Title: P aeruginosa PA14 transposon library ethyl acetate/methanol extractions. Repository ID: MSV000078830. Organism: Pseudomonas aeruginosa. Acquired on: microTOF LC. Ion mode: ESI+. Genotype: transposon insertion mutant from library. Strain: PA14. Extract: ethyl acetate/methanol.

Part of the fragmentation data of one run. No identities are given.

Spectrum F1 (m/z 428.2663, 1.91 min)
strong (>30%): 244.1300
medium (5-30%): 86.0938 130.0560 147.0816 158.1355 227.1060 245.1308 314.1724
weak (<5%): 157.1346 185.1301 217.1124 218.1185

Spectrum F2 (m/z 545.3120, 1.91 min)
strong (>30%): 215.1413 230.1163
medium (5-30%): 181.0937 195.0828 199.1067 212.1170 213.0918 270.1100 285.1532 298.1840 316.1891 331.1599 527.2791
weak (<5%): 171.1139 185.0954 231.1168 252.0974 296.1295

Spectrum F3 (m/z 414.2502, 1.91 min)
strong (>30%): 147.0763 213.1260 227.1076 244.1312
medium (5-30%): 70.0667 86.0964 130.0539 143.1171 144.1162 185.1607 195.1040 203.1022 209.0923 214.1314 228.1049 292.1178 300.1576 353.1869

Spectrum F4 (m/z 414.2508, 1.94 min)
strong (>30%): 147.0771 244.1295
medium (5-30%): 70.0656 86.0965 130.0520 143.1198 213.1247 214.1326 227.1039 245.1356
weak (<5%): 116.0670 171.1140

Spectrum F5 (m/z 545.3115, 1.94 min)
strong (>30%): 202.1177 213.0935 215.1399 230.1171 331.1617
medium (5-30%): 86.0965 119.0783 181.0964 195.0766 212.1051 216.1373 231.1183 244.1285 288.1444 313.1442 314.1390 316.1851 332.1546

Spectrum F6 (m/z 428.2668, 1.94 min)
strong (>30%): 147.0800 227.1041 244.1317 245.1358
medium (5-30%): 98.0654 130.0530 157.1394 183.1473 184.1774 185.1302 196.1204 199.1070 211.1434 217.1197 248.0652 270.1391 280.1083 314.1699

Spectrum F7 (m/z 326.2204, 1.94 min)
strong (>30%): 70.0653 213.1256
medium (5-30%): 86.0965 110.9808 116.0725 134.0750 146.0308 172.0407 183.1523 185.1693 195.0823 200.1036 204.0692 211.1223 214.1293 238.1181 249.1405 311.2007

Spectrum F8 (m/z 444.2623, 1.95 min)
strong (>30%): 86.0959 147.0798 185.1666 197.1318 213.0926 227.1068 230.1163 244.1296
medium (5-30%): 70.0658 84.0449 130.0778 169.1379 173.1335 194.0905 196.1263 199.1040 231.1088 237.1160

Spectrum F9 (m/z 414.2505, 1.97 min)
strong (>30%): 147.0769 213.1252 244.1316
medium (5-30%): 70.0667 86.0993 116.0715 130.0514 143.1183 144.1242 171.1479 198.1254 214.1267 227.1066 245.1326
weak (<5%): 228.1130 229.1656

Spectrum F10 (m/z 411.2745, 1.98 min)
strong (>30%): 213.1256
medium (5-30%): 70.0616 116.0741 130.0469 147.0758 171.1519 214.1258 227.1039 244.1316

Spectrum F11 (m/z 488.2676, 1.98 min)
strong (>30%): 120.0841 215.1393 217.1368 229.1552 244.1318 341.1868
medium (5-30%): 70.0669 84.0451 129.0717 171.0736 181.0998 182.0498 195.1160 227.1145 245.1253 261.1128 263.0640 342.1828

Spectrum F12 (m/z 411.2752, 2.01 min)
strong (>30%): 213.1251
medium (5-30%): 72.0804 116.0716 171.1503 214.1281
weak (<5%): 70.0648

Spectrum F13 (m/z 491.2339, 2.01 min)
strong (>30%): 182.0466 229.1556 244.1304
medium (5-30%): 120.0840 126.0564 136.0394 171.0785 183.0520 183.1498 199.0798 217.1373 221.0635 230.1634 246.0462 263.0709 341.1859 342.1819 367.2014

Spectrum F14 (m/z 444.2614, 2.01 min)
strong (>30%): 147.0757 173.1277 244.1317
medium (5-30%): 70.0669 86.0985 87.0573 167.0862 183.0895 185.1652 201.1244 226.0842 227.1078 229.1227 231.0952 237.1066 243.1611 245.1264 311.1001

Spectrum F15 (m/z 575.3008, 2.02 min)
strong (>30%): 120.0834 217.1317 234.1102 331.1633 428.2163
medium (5-30%): 215.1357 218.1442 226.1219 245.1304 283.1144 288.1341 314.1331 342.1987 350.2153 360.1331 400.8488 429.2086 461.8499

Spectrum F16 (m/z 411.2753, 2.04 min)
strong (>30%): 213.1254
medium (5-30%): 70.0660 72.0807 116.0705 171.1484 214.1283

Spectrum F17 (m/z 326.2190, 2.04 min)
strong (>30%): 213.1238
medium (5-30%): 70.0672 74.0592 86.0935 116.0709 121.0215 146.0354 154.1003 180.1171 183.1503 184.1427 185.1647 190.0394 214.1310 215.1371 229.1511 244.1255 255.1420

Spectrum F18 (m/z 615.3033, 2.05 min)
strong (>30%): 247.1131
medium (5-30%): 129.1024 150.0570 181.0977 209.0948 229.1568 240.1309 241.0942 248.1161 249.1102 351.1674 369.1740 381.1378
weak (<5%): 195.1161 199.1117 222.1259

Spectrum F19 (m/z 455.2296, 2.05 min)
strong (>30%): 215.1394
medium (5-30%): 129.1034 147.0694 150.0603 181.0965 195.0736 205.1114 211.1525 213.0874 217.1268 225.1304 241.0826 245.1171 255.1022 282.1172 345.1713 356.8497 396.1908

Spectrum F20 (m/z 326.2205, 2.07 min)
strong (>30%): 116.0741 213.1259
medium (5-30%): 70.0670 86.0972 146.0252 172.0407 183.1519 185.1678 214.1275
weak (<5%): 71.0679 181.0938 192.0535 229.1542

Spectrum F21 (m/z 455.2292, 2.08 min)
strong (>30%): 215.1408
medium (5-30%): 70.0644 84.0431 167.0832 169.1339 211.1490 213.0896 216.1453 241.0842 245.1161
weak (<5%): 195.0739 214.0896 254.0336

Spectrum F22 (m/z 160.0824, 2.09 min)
strong (>30%): 77.0396 115.0598 116.0464 117.0630 118.0115 118.1153 119.0663 130.0715 132.0385 132.0898

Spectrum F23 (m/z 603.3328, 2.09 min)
strong (>30%): 244.1306
medium (5-30%): 70.0667 126.0511 136.0803 147.0770 169.1379 197.1302 215.1354 227.1028 233.1256 245.1390 261.1241 327.1760 360.1933 407.1867 489.2523 504.2471 505.2555

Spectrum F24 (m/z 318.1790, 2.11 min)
strong (>30%): 227.1192 244.1633 300.1737 301.1759
medium (5-30%): 70.0659 84.0823 110.0762 120.0827 130.0715 135.0978 153.1006 154.1083 181.0989 198.0879 201.1146 209.1107 226.1505 255.1126

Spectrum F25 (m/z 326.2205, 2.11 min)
strong (>30%): 86.0967 116.0733 183.1496 213.1248
medium (5-30%): 70.0675 98.0613 130.0466 135.0510 146.0225 172.0407 185.1656 186.1810 207.1031 208.1110 209.0923 214.1264 215.1413 229.1583

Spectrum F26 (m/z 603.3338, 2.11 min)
strong (>30%): 244.1302
medium (5-30%): 147.0741 169.1358 197.1307 227.1091 233.1313 245.1227 342.1804 407.1946
weak (<5%): 136.0760 261.1276 360.1972

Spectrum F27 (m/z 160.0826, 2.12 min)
strong (>30%): 77.0396 79.0553 117.0595 118.0668 130.0653 132.0527 142.0729
medium (5-30%): 143.0699 158.0659

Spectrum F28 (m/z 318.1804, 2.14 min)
strong (>30%): 227.1204 300.1724
medium (5-30%): 70.0654 84.0820 120.0820 130.0722 135.0955 147.1183 153.1023 173.1262 181.0920 217.1341 228.1243 244.1664 245.1418 255.1169 283.1384 301.1714

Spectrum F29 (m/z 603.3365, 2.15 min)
strong (>30%): 244.1310
medium (5-30%): 136.0759 147.0782 169.1342 197.1293 233.1296 245.1322 261.1236 360.1886 407.1931 504.2435
weak (<5%): 227.1015

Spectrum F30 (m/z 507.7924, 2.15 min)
strong (>30%): 217.1203 266.1243 314.1742 346.1505 363.1747
medium (5-30%): 110.0737 181.1012 191.0817 218.1208 237.1185 246.1298 286.1418 328.1891 345.1649 446.2115 473.2261 474.2118 491.2375

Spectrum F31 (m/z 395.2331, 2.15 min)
strong (>30%): 110.0754 155.0929 156.0929 217.1183 249.0993 266.1277
medium (5-30%): 86.0965 199.1129 207.1340 235.1158 248.1221 276.1754 322.1746 328.1438 339.2058 345.1697 346.1619 363.1726

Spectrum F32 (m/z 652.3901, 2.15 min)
strong (>30%): 314.1728
medium (5-30%): 181.0982 207.1010 208.1092 209.0965 211.1456 217.1185 276.1730 315.1748 321.1917 322.1785 339.2032 634.3561
weak (<5%): 180.1195 183.1497 226.1212 340.2032 635.3528

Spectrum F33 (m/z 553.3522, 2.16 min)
strong (>30%): 244.1298
medium (5-30%): 147.0756 183.1489 196.0581 211.1478 212.1060 229.1584 237.0965 245.1286 292.1923 310.2140 314.1765 325.1848 327.1738
weak (<5%): 227.1100 293.2060 302.1600 371.1503

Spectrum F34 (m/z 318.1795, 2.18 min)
strong (>30%): 300.1718
medium (5-30%): 70.0669 84.0783 120.0817 125.0722 129.1109 130.0756 147.1117 151.0931 153.1031 217.1397 227.1196 244.1665 254.1305 255.1175 282.1769 283.1224 301.1702

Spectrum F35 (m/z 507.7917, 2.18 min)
strong (>30%): 217.1204 266.1262 314.1713 363.1734 474.2140
medium (5-30%): 110.0731 191.0848 208.1091 213.1221 218.1189 246.1227 267.1330 318.1548 328.1704 337.1871 339.2038 345.1747 346.1575

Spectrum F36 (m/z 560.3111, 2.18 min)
strong (>30%): 217.1196 231.0994
medium (5-30%): 203.1049 218.1266 245.1185
weak (<5%): 140.0734 330.2046

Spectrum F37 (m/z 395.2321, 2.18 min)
strong (>30%): 110.0715 155.0949 217.1211 249.1030 266.1277
medium (5-30%): 70.0648 111.0549 166.0718 168.1012 181.0981 199.1192 205.1088 228.1728 267.1373 268.1287 321.1976 328.1409 363.1784

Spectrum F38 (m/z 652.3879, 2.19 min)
strong (>30%): 217.1202 314.1718
medium (5-30%): 155.0834 180.1106 208.1090 213.1225 218.1234 226.1156 227.1103 244.1262 276.1762 294.1817 315.1756 321.1905 322.1764 339.2068 340.2130 634.3641

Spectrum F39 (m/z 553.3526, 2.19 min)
strong (>30%): 244.1321
medium (5-30%): 147.0785 169.1338 183.1519 201.1241 211.1472 212.1046 227.1079 229.1567 245.1276 327.1649
weak (<5%): 184.1519 246.1343 343.2018

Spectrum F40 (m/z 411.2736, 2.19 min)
strong (>30%): 213.1278
medium (5-30%): 70.0622 116.0732 157.1380 199.1443 207.0975 214.1298 249.1410 262.0818 263.1664 271.1253 288.1991 296.1162 299.0881 334.1889 392.8622
weak (<5%): 86.0966 165.1066

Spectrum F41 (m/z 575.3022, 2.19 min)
strong (>30%): 216.0998 217.1346 226.1220 245.1307 331.1595 428.2141
medium (5-30%): 120.0352 120.0857 211.1469 215.1358 230.1121 244.1295 246.1340 270.1739 314.1686 339.1945 429.2203 575.3055

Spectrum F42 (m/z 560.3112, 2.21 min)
strong (>30%): 203.1061 217.1225 231.0995 245.1132
medium (5-30%): 70.0670 85.0297 159.0749 185.0944 199.1137 201.1298 204.1021 218.1225 232.0988 243.1416 258.0324 330.2027 392.2061 436.2447

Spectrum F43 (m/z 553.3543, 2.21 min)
strong (>30%): 244.1301
medium (5-30%): 70.0670 147.0762 183.1485 197.1299 211.1450 245.1349
weak (<5%): 227.1032

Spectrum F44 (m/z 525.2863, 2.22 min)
strong (>30%): 244.1308
medium (5-30%): 70.0651 116.0742 130.0494 147.0793 183.1631 217.1226 227.1040 228.1057 245.1343 314.1768
weak (<5%): 211.1371 226.1304 254.1518

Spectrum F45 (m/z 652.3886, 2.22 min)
strong (>30%): 217.1195 314.1743 339.2081
medium (5-30%): 207.1055 208.1111 209.0956 211.1472 226.1227 273.1234 276.1761 294.1855 315.1785 321.1956 322.1799 427.2556 436.2631 634.3676 635.3419

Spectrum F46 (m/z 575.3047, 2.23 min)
strong (>30%): 120.0837 217.1348 226.1236 331.1686 428.2139
medium (5-30%): 231.0997 234.1034 244.1317 245.1317 289.1741 314.1369 317.6779 348.1514 350.1950 376.1817 380.1320 429.2261 430.2217

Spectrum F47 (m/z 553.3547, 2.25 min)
strong (>30%): 211.1459 244.1321
medium (5-30%): 147.0777 183.1509 227.1044 245.1340 310.2152

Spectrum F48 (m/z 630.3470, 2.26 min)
strong (>30%): 244.1317
medium (5-30%): 129.1055 147.0758 227.1056 240.1342 245.1362 304.1724 337.1866 369.1911 387.2024 391.2043
weak (<5%): 359.2017 484.2547

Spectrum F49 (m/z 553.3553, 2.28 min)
strong (>30%): 244.1330
medium (5-30%): 147.0780 183.1514 211.1465 227.1045 245.1339
weak (<5%): 169.1354 310.2146

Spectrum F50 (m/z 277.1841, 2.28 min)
strong (>30%): 70.0680 84.0461 86.0967 130.0508 147.0798 169.1369 183.1520 211.1463 244.1285
medium (5-30%): 98.0609 137.0736 151.1264 167.1523 170.1384 184.1520 197.1343 227.0990 231.0899

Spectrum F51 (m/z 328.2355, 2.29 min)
strong (>30%): 215.1425 229.1553
medium (5-30%): 70.0669 84.0765 86.0967 116.0673 146.0282 155.1232 169.1385 179.1183 183.1539 185.1654 211.1348 216.1404 217.1131 228.0561 230.1439 322.1696

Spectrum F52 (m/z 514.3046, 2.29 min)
strong (>30%): 197.1311 243.1377 284.1276 415.2200
medium (5-30%): 70.0651 127.0891 155.0845 169.1346 229.1595 254.1460 256.1291 261.1439 285.1321 302.1386 318.1708 383.1936 397.2126 416.2262

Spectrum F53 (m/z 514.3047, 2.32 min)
strong (>30%): 155.0827 243.1343 284.1275 415.2196
medium (5-30%): 86.0967 127.0872 159.0781 169.1325 187.0719 197.1364 229.1555 230.1487 244.1307 256.1332 302.1373 318.1688 383.1859 416.2333

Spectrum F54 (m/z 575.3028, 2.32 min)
strong (>30%): 217.1313 245.1300 331.1617 428.2154
medium (5-30%): 70.0643 101.0738 120.0852 212.1322 216.1011 218.1341 226.1206 234.1100 246.1330 314.1338 332.1676 341.1845 342.1781 429.2182

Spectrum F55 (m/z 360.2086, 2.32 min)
strong (>30%): 229.1547
medium (5-30%): 70.0667 104.0540 112.1088 120.0830 153.0977 181.0992 183.1536 217.1341 218.1286 228.1538 230.0834 230.1584 231.1657 263.1407
weak (<5%): 264.1463 267.1209 310.1232

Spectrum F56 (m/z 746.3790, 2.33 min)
strong (>30%): 217.1342 244.1684
medium (5-30%): 147.1177 167.0827 218.1409 226.1602 245.1280 259.0771 261.1336 284.1238 292.1364 328.1413 356.1225 475.2128 488.2841 503.2002 682.3605 683.3611

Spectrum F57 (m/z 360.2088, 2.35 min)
strong (>30%): 229.1564
medium (5-30%): 70.0658 104.0535 181.0958 183.1464 201.1095 217.1308 230.1621

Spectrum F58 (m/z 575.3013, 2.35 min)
strong (>30%): 120.0822 217.1330 226.1189 245.1294 331.1615 428.2136
medium (5-30%): 98.0616 115.0874 127.0911 175.0915 198.1247 216.0935 218.1365 234.1106 314.1366 332.1620 429.2155 530.2627

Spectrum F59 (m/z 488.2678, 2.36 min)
strong (>30%): 217.1344 244.1327 341.1838
medium (5-30%): 120.0825 121.0850 126.0577 130.0470 147.0747 183.1553 201.1277 211.1495 218.1398 227.1016 229.1627 245.1292 295.8234 324.1694 342.1764

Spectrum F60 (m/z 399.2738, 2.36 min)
strong (>30%): 229.1565
medium (5-30%): 110.0698 143.1160 146.0513 150.0530 183.1486 208.1171 219.0237 227.1055 230.1569
weak (<5%): 156.0828 183.0810 195.1224 222.1001 257.1422 261.0820 296.1194 376.1902

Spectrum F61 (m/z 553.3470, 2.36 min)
strong (>30%): 211.1458 229.1559 230.1168 244.1308 245.1165
medium (5-30%): 70.0616 86.0980 147.0775 183.1499 184.1112 189.1239 212.1041 213.0908 214.1337 231.1068 246.1179 325.1898 440.2556

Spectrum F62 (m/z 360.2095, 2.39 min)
strong (>30%): 229.1566
medium (5-30%): 70.0673 104.0552 183.1503 230.1606 263.1374

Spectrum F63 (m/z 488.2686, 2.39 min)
strong (>30%): 120.0828 217.1361 244.1315 245.1271 341.1830
medium (5-30%): 98.0592 136.0796 147.0757 155.1062 158.0421 187.1110 195.1106 201.1402 211.1496 218.1276 233.1247 261.1292 342.1828

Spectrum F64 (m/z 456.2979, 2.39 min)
strong (>30%): 197.1307 198.1252 226.1195 242.1503 243.1370 260.1631 357.2154
medium (5-30%): 70.0669 132.1017 169.1329 211.1437 215.1357 229.1376 244.1404 263.1411 325.1883 340.1847 343.1923

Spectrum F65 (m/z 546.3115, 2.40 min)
strong (>30%): 233.1285 261.1266
medium (5-30%): 121.0849 130.0686 136.0797 143.1235 159.0960 171.1059 215.1439 229.1569 234.1349 243.1312 245.1729 268.1696 273.1229 279.1428 303.1027 376.1914

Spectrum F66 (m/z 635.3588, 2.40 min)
strong (>30%): 314.1755 341.1821
medium (5-30%): 86.0996 167.1191 213.0932 215.1379 217.1251 218.1339 244.1319 277.0963 294.1830 296.1655 315.1751 343.1855 360.2056 419.2300 482.9332 505.2604

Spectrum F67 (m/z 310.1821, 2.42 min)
strong (>30%): 70.0659 147.1144 217.1367 244.1686
medium (5-30%): 84.0800 104.0542 120.0788 124.0768 129.1021 130.0874 154.0768 158.0981 172.0241 180.0918 218.1376 226.1517 300.1723 301.1747

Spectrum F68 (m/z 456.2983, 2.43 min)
strong (>30%): 197.1300 226.1212 242.1498 243.1359 260.1591 340.1869 357.2138
medium (5-30%): 101.0687 115.0877 169.1332 198.1306 214.1550 227.1121 229.1556 244.1409 261.1640 325.1963 360.2009

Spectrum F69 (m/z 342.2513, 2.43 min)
strong (>30%): 229.1577
medium (5-30%): 70.0668 86.0949 99.0462 110.0763 136.0529 149.0550 155.0912 168.0679 170.0569 183.1516 209.1074 211.0880 230.1578 234.1126 251.0963 265.1032 321.1401

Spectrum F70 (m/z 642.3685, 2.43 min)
strong (>30%): 226.1210 472.2371
medium (5-30%): 115.0897 143.1209 198.1248 227.1247 229.1190 231.1168 241.0848 273.1544 285.1841 355.1606 356.1695 357.1764 373.1669 455.2169 456.2165 473.2420

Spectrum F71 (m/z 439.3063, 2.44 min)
strong (>30%): 183.1512 211.1465 229.1542 326.2075
medium (5-30%): 70.0656 86.0965 98.0591 116.0714 184.1517 203.0720 207.9880 213.1261 230.1616 256.0799 294.1917 327.2201 329.1161 383.9558

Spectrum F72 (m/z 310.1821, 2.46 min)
strong (>30%): 120.0797 147.1145 217.1355 244.1647
medium (5-30%): 70.0642 84.0828 98.0590 104.0530 129.1051 130.0829 181.1217 209.1269 215.1259 226.1542 245.1671 275.2014 300.1765 301.1633

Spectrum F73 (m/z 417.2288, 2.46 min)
strong (>30%): 127.0868 155.0818 302.1485
medium (5-30%): 70.0652 116.0692 120.0817 128.1001 154.9894 198.0800 202.1143 216.1235 233.0991 245.1324 257.1312 263.1413 274.1546 323.7034 360.2170

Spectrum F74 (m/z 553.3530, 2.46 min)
strong (>30%): 212.1027 229.1535 325.1879
medium (5-30%): 86.0951 102.0562 183.1531 184.1106 195.0798 211.1454 230.1537 240.1385 244.1308 267.1331 309.1488 326.1928 440.2492 441.2485
weak (<5%): 213.1212
